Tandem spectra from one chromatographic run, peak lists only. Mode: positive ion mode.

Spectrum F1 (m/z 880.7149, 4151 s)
197.165 96,
237.245 65,
455.403 91,
511.510 58,
535.724 96,
557.687 40,
559.764 75,
566.900 53,
571.669 115,
575.688 61,
581.647 82,
585.759 120,
609.778 71,
611.818 67,
614.853 44,
621.729 60,
637.748 66,
643.662 42,
657.701 93,
713.724 114,
739.902 77,
768.988 45,
820.969 71,
822.128 55,
823.198 61,
824.060 137,
824.935 214,
846.085 165,
862.202 163,
863.245 446,
863.976 999

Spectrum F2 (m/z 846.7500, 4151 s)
184.073 999,
548.475 71,
549.478 75,
574.491 122,
575.495 139

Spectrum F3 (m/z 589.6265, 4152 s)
151.079 79,
179.213 44,
267.313 44,
445.703 45,
449.685 100,
477.662 123,
487.693 44,
505.703 135,
519.716 73,
533.781 57,
553.734 51,
571.767 999,
572.904 78

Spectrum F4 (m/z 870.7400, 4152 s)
184.119 52,
546.708 69,
547.685 375,
548.686 278,
549.684 240,
550.711 149,
551.715 128,
571.769 88,
572.734 82,
573.727 141,
574.718 132,
575.724 153,
597.783 41,
598.742 97,
599.745 288,
600.724 185,
601.736 249,
602.783 54,
603.834 65,
836.009 108,
852.228 141,
853.143 309,
854.021 999

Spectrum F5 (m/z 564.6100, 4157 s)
563.634 178,
564.351 5,
564.426 6,
564.607 999,
564.766 5,
564.827 6

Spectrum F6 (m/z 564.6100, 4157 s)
546.763 999

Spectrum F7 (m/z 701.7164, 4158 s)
281.341 48,
295.369 56,
309.331 81,
323.393 68,
435.650 60,
463.655 54,
491.711 51,
505.700 60,
519.711 66,
533.737 56,
547.757 51,
561.786 67,
575.878 51,
603.950 46,
613.881 40,
617.954 62,
631.860 43,
643.881 90,
645.855 68,
656.030 62,
665.938 86,
682.934 95,
683.955 999,
684.913 52

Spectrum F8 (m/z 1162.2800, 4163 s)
580.639 509,
581.642 999,
582.645 506

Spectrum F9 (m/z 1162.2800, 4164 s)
580.964 515,
581.911 999,
582.849 479

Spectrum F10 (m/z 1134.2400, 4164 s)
296.331 49,
552.608 477,
553.611 999,
554.614 474,
580.639 429,
581.642 930,
582.645 501

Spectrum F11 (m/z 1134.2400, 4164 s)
552.815 476,
553.789 911,
554.804 444,
580.829 466,
581.830 999,
582.816 530

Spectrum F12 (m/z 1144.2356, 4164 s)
493.927 128,
501.610 87,
529.649 295,
540.835 230,
541.489 137,
552.848 411,
556.727 179,
564.834 433,
566.692 705,
578.952 742,
580.876 999,
583.610 215,
585.778 243,
587.724 203,
590.870 91,
591.837 114,
592.832 603,
593.513 102,
604.701 109,
610.085 138,
733.776 92,
762.936 150,
777.972 120,
806.002 160,
859.964 144,
878.053 163,
893.280 126,
970.931 171,
986.443 84,
1042.560 126,
1070.407 183,
1084.555 195,
1102.296 92,
1112.452 124,
1126.386 497,
1127.540 267

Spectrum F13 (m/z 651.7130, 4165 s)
591.844 41,
624.008 73,
632.981 299,
633.886 999,
634.870 134

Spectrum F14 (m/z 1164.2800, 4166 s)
580.638 151,
581.642 656,
582.645 999,
583.648 617,
584.649 153

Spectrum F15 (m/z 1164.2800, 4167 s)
580.931 164,
581.910 639,
582.904 999,
583.882 671,
584.900 173

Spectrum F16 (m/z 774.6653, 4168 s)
580.866 999,
756.033 164,
757.015 272,
757.886 47

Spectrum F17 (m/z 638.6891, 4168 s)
97.101 205,
259.204 279,
260.208 249,
275.751 128,
282.314 428,
283.262 290,
293.720 127,
296.330 255,
298.313 166,
300.324 242,
301.330 235,
310.348 182,
310.735 135,
311.294 195,
311.348 187,
324.363 299,
325.364 241,
326.310 144,
326.369 210,
328.356 627,
329.361 999,
330.363 333,
335.666 128,
338.376 215,
352.394 665,
353.398 249,
354.340 151,
354.387 135,
356.387 671,
357.390 589,
358.393 222,
382.403 153,
590.659 439,
595.270 125,
597.229 151,
620.705 240

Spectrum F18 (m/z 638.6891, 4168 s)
283.281 48,
298.354 130,
353.674 64,
372.680 58,
410.700 52,
422.690 113,
454.693 46,
508.861 55,
526.723 61,
550.940 71,
578.072 54,
580.745 47,
582.621 188,
591.029 55,
592.811 69,
596.889 44,
602.999 67,
603.874 88,
609.318 46,
620.012 277,
620.925 999,
621.928 299

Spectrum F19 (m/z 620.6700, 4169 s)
522.825 186,
564.787 137,
591.030 120,
602.786 999,
603.873 781

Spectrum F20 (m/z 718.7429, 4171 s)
577.707 188,
661.974 106,
662.938 70,
683.948 81,
687.003 43,
700.001 86,
700.957 314,
701.935 999

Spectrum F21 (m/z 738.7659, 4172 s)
482.710 47,
500.727 40,
551.793 41,
580.910 239,
606.903 71,
607.964 263,
612.966 40,
613.935 42,
624.887 47,
631.790 76,
648.037 70,
650.825 58,
673.996 131,
675.962 45,
678.841 55,
680.973 290,
681.987 140,
682.954 102,
683.881 45,
685.909 71,
688.084 62,
695.869 52,
697.067 41,
702.960 59,
703.937 177,
711.019 65,
720.095 108,
721.008 999,
722.019 249

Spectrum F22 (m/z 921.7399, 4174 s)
552.904 70,
575.716 77,
576.853 78,
580.841 223,
597.776 86,
598.703 85,
599.749 374,
600.700 366,
601.722 267,
602.730 276,
603.575 54,
620.861 48,
621.752 58,
622.789 108,
623.813 125,
624.755 221,
625.746 106,
626.769 167,
650.822 56,
652.794 51,
861.980 122,
863.025 101,
886.083 48,
887.118 90,
903.277 101,
904.074 409,
905.020 999

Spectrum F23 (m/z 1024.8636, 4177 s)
464.529 733,
543.704 64,
561.743 999,
686.841 389,
714.758 186,
784.867 154,
1007.075 185

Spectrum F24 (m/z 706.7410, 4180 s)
653.912 122,
671.918 999,
688.005 63,
688.999 206,
689.950 273

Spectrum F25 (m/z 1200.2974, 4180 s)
498.717 62,
561.743 57,
580.917 369,
585.805 49,
595.342 86,
596.844 261,
597.734 200,
603.054 54,
612.851 64,
613.813 525,
620.974 999,
624.825 44,
625.797 110,
639.817 410,
640.656 42,
641.850 236,
861.927 62,
920.568 45,
932.498 63,
935.205 50,
1068.549 49,
1140.380 88,
1171.246 71,
1182.534 293

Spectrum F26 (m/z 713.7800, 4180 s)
132.138 179,
133.142 62,
197.081 197,
580.640 52,
581.642 451,
582.645 999,
713.776 214

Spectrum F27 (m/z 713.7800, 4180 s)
580.975 190,
581.926 999,
582.890 811

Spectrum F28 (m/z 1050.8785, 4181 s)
464.540 599,
569.744 61,
587.802 999,
712.890 273,
740.856 138,
784.889 135,
1033.265 132

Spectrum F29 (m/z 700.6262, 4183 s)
390.362 56,
580.899 51,
581.840 355,
582.835 999,
583.845 409,
681.922 76,
682.946 219,
683.806 659

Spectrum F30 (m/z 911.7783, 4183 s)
601.849 69,
629.849 40,
631.935 40,
822.074 41,
834.785 44,
848.657 114,
850.758 47,
852.145 171,
854.171 130,
855.496 70,
856.129 71,
864.349 59,
864.982 118,
876.227 51,
877.158 55,
878.747 44,
880.122 85,
893.194 242,
894.142 999,
895.005 185

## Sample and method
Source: Homo sapiens
Instrument: LTQ Orbitrap Velos
Study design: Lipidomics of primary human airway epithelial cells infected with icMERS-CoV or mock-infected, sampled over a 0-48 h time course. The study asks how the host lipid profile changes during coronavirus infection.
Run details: time: 48 h; treatment: icMERS-CoV infection; method: lipidomics LC-MS/MS positive mode, HSS T3 column, LTQ Orbitrap Velos; material: primary human airway epithelial cells
Dataset: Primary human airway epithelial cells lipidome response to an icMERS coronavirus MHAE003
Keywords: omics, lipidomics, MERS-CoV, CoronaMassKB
